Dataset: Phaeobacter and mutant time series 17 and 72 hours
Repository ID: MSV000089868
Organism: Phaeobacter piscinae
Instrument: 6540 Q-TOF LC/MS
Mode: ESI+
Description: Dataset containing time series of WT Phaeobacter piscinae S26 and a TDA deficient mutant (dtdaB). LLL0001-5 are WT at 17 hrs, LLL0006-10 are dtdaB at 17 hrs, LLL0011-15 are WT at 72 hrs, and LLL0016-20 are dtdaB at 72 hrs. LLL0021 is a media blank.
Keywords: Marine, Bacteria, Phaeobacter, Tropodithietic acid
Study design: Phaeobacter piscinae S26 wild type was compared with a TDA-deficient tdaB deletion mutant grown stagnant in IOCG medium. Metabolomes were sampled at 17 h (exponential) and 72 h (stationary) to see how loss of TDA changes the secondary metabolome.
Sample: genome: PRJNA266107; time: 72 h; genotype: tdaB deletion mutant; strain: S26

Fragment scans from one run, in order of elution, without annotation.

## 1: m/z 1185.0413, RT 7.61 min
522.5992	30
522.7999	1
522.9293	1
523.5984	5
709.4943	1
933.0642	1
1185.0448	100

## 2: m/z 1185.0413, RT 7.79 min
522.5976	30
523.5994	7
1181.4293	1
1185.0431	100

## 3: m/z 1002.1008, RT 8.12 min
480.3794	2
480.5134	4
522.5961	100
523.5989	10
1002.1049	33

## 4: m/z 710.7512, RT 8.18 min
710.6270	2
710.7516	100
710.8284	2
710.9393	1
711.0591	2
711.1232	1

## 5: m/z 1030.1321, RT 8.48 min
522.5954	100
523.5972	13
1030.1296	30

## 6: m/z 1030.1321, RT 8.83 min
522.5966	100
523.5984	10
1030.1321	45

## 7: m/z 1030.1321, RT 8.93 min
494.5547	3
495.4528	2
508.5428	3
522.5625	4
522.5954	100
523.5966	5
1030.1331	52

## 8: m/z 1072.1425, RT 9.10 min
506.5618	3
522.5948	2
536.5753	58
536.7521	3
537.5748	3
550.5085	1
1069.1512	1
1072.1460	100

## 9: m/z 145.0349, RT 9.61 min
42.0322	2
55.9341	10
59.9403	4
62.9281	7
62.9819	100
103.9548	3
104.0080	48

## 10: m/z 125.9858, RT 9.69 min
40.9697	46
57.9345	3
83.0130	3
84.9375	11
84.9597	100

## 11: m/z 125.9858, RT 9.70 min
40.9696	41
55.9317	3
56.9417	3
68.9810	2
69.9832	2
84.9370	16
84.9597	100

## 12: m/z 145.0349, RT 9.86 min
55.9344	12
59.9404	3
60.9858	4
62.9281	4
62.9821	100
98.9111	2
104.0082	71
115.8859	3
